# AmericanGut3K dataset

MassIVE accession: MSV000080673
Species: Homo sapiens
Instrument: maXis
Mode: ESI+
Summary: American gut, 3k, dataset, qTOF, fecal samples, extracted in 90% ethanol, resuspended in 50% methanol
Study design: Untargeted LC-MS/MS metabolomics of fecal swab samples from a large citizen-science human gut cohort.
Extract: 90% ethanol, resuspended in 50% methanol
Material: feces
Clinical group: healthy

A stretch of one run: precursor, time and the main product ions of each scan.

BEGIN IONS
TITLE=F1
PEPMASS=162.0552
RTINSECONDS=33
81.065 104
100.074 64
107.950 92
116.029 104
117.992 52
134.054 95
135.022 76
138.979 70
144.041 79
162.052 999
END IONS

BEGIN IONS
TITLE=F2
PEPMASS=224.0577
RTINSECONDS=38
91.056 35
116.049 47
120.050 40
134.057 61
135.066 43
143.090 35
156.043 46
162.056 999
163.061 163
165.058 34
177.002 43
178.088 65
204.091 40
206.045 110
208.137 37
END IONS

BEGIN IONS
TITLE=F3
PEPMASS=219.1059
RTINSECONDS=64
90.054 496
165.019 206
170.041 229
172.942 259
173.130 191
184.098 168
195.958 191
203.077 358
217.067 130
217.105 999
END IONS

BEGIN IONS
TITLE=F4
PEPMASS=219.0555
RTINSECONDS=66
166.132 220
194.937 160
201.942 250
203.133 320
217.106 999
END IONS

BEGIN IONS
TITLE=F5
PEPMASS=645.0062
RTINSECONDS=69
161.022 292
191.001 292
229.902 258
283.057 359
332.995 180
346.964 303
382.991 281
404.975 269
411.168 191
428.076 180
447.853 359
461.840 225
461.878 191
534.303 999
545.456 202
546.033 314
596.940 281
640.531 281
641.492 359
643.097 236
END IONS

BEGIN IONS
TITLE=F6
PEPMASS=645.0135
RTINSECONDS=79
186.923 222
267.989 347
294.986 430
300.034 291
308.156 638
355.138 416
379.088 305
386.983 444
390.095 500
393.002 361
402.995 430
425.040 250
436.901 597
473.922 277
525.900 416
536.050 277
542.120 430
543.058 250
561.894 583
581.838 222
582.629 277
645.012 999
END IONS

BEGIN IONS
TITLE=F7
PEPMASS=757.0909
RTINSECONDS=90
136.075 195
139.047 92
268.927 68
289.984 79
325.100 49
371.990 81
416.128 103
501.041 76
509.096 68
516.117 81
548.764 49
566.851 65
615.990 111
627.837 62
633.990 79
636.901 51
644.012 999
645.020 152
659.149 76
660.443 100
660.615 62
713.442 73
END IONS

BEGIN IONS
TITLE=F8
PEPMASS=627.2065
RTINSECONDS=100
110.993 112
138.059 77
149.051 118
188.088 71
228.000 82
243.938 120
269.095 88
272.011 77
290.922 129
292.942 120
306.063 74
309.947 77
324.813 82
399.081 93
455.989 88
469.059 85
479.984 82
509.104 77
542.013 79
623.039 148
623.949 140
624.035 999
END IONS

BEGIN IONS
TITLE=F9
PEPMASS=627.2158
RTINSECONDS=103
185.952 60
223.940 92
274.931 62
275.928 55
287.937 100
288.942 66
292.921 122
309.943 53
321.130 53
371.983 73
431.160 55
479.969 58
541.015 53
542.006 85
558.036 77
569.951 90
623.030 137
623.933 53
624.035 999
624.935 70
625.041 141
627.207 64
END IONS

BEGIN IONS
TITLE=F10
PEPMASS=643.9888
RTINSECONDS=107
80.945 527
207.929 749
295.185 583
298.883 722
339.093 500
353.987 805
366.898 749
401.478 694
442.708 638
476.845 555
507.002 749
521.070 999
530.260 694
557.789 611
558.949 722
593.573 472
596.990 971
599.563 971
627.206 555
633.002 472
637.974 638
END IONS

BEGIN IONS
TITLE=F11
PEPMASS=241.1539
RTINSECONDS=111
89.059 999
90.062 150
91.067 109
133.083 302
134.088 347
135.085 51
137.026 89
149.851 109
160.058 119
196.135 51
211.045 66
222.142 76
223.137 58
234.949 58
235.076 63
239.155 51
END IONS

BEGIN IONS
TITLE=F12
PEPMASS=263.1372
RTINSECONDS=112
261.133 999
263.134 339
END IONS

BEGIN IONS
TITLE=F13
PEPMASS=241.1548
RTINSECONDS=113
89.060 999
90.063 401
116.933 32
133.061 56
133.086 526
134.089 598
165.973 35
177.110 142
177.165 36
178.115 74
195.116 36
196.125 153
199.115 45
233.951 42
237.002 35
239.148 168
END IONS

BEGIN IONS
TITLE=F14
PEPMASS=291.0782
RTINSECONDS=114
94.029 107
133.049 127
134.027 114
142.024 83
155.974 76
170.965 62
177.034 148
182.095 100
189.047 76
203.013 110
221.071 90
231.079 114
232.932 62
235.058 96
243.083 86
246.957 76
265.088 103
268.950 90
287.155 110
289.087 999
289.308 86
291.078 307
END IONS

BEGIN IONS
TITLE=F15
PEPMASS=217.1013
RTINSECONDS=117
84.962 111
100.989 66
120.079 69
138.095 51
172.131 60
174.100 162
185.048 87
187.948 96
193.003 72
194.069 120
195.812 60
200.118 144
204.096 111
209.066 99
217.104 999
END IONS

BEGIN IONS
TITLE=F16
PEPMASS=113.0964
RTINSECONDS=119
79.051 329
90.948 999
108.959 645
113.093 759
END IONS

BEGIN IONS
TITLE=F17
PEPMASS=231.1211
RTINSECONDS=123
85.038 76
111.042 79
115.072 87
132.102 74
138.016 93
155.109 87
163.071 65
184.928 68
184.990 79
195.138 87
198.060 82
202.219 87
231.122 999
END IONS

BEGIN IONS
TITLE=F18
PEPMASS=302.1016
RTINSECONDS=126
93.038 67
103.089 131
111.040 74
133.083 59
134.062 367
135.065 96
145.091 72
150.012 64
162.072 69
197.987 55
198.021 999
199.028 239
202.022 55
215.055 192
227.081 62
237.116 57
256.076 202
270.742 64
282.065 61
283.172 101
293.265 57
300.102 921
END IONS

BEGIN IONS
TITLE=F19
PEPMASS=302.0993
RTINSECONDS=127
80.052 39
81.033 56
85.076 35
108.048 124
134.060 413
135.061 88
136.073 34
150.057 49
156.010 50
162.069 70
197.874 32
198.023 999
199.029 99
200.016 81
217.091 38
235.119 44
258.073 33
300.069 46
300.101 639
300.142 48
300.205 37
302.097 127
END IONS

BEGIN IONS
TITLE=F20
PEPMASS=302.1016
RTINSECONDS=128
85.077 70
93.033 51
103.085 45
108.045 69
112.112 34
134.061 346
135.063 46
150.055 86
162.067 48
198.023 999
199.026 119
200.018 36
256.075 115
283.184 34
300.102 603
302.102 92
END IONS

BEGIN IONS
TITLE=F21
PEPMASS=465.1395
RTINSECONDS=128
98.062 65
151.089 60
177.091 74
182.059 76
182.115 63
200.054 67
222.112 93
230.122 125
237.068 93
239.152 107
275.111 79
283.186 102
291.143 220
291.181 67
293.060 79
335.133 58
362.180 86
365.257 74
375.960 83
381.234 65
396.135 88
465.136 999
END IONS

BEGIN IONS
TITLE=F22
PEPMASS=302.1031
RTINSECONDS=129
89.050 40
89.064 109
90.051 51
103.087 95
108.047 103
123.096 53
125.075 40
134.061 413
135.062 78
156.012 162
162.064 73
163.075 39
165.055 40
198.022 999
199.026 178
200.014 48
215.046 104
256.079 172
274.082 40
283.173 103
300.100 415
302.100 45
END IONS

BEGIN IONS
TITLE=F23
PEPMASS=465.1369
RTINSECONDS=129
99.042 55
239.082 110
245.154 65
260.138 59
272.972 59
275.118 80
280.791 61
283.121 91
284.179 57
291.147 230
291.181 80
325.084 63
330.219 57
337.175 72
364.968 72
371.163 112
382.720 63
386.294 57
410.757 57
418.231 59
433.067 63
465.138 999
END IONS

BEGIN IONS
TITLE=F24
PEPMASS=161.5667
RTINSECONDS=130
97.061 127
100.992 368
126.046 364
128.052 161
128.072 203
137.014 182
138.959 157
139.055 999
140.031 157
142.999 102
145.018 127
148.054 135
END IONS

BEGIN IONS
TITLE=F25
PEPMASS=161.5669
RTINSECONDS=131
95.085 59
113.035 298
115.109 109
119.000 84
124.990 81
126.044 767
135.049 103
137.013 218
139.053 999
139.986 53
141.048 56
143.003 70
145.016 142
146.022 64
147.984 70
148.055 533
149.053 114
150.030 67
150.051 78
END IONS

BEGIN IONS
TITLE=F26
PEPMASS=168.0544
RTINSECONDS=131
84.960 97
97.994 30
100.027 56
102.969 67
104.031 59
112.018 47
116.001 38
117.041 53
124.031 57
125.985 33
128.973 35
132.959 63
133.014 73
135.048 71
139.052 269
144.962 57
146.027 54
148.058 163
151.096 65
155.048 51
159.032 35
168.055 999
END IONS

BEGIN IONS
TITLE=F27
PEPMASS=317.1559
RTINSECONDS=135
104.040 145
105.022 121
127.070 114
149.083 133
154.002 121
161.128 118
170.098 98
172.043 165
176.069 118
178.115 137
199.068 94
217.118 94
245.102 82
245.887 82
245.932 125
255.074 90
259.112 329
261.135 161
274.113 118
276.142 106
298.159 141
317.158 999
END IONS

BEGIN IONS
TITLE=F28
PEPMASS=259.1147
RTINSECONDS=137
81.068 48
114.092 52
127.002 41
141.126 36
144.994 44
170.120 56
173.048 27
194.073 29
199.988 40
210.039 41
213.090 27
253.066 60
259.115 999
END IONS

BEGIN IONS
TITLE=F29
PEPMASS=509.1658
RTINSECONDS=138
151.038 47
175.024 53
224.054 51
244.105 76
300.053 58
303.135 55
309.078 55
313.030 53
328.000 62
332.129 53
349.180 58
393.231 60
394.209 123
416.231 55
465.225 53
478.955 60
479.135 66
487.978 53
507.168 58
507.196 109
507.289 70
509.166 999
END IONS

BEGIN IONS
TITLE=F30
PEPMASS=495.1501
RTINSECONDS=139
119.089 41
177.086 52
180.098 41
196.059 39
200.919 57
204.113 37
212.096 37
268.804 41
284.165 63
294.086 39
360.168 46
362.261 46
375.199 158
415.180 55
449.078 59
454.106 60
472.060 52
479.041 41
487.659 47
492.885 39
493.174 94
495.146 999
END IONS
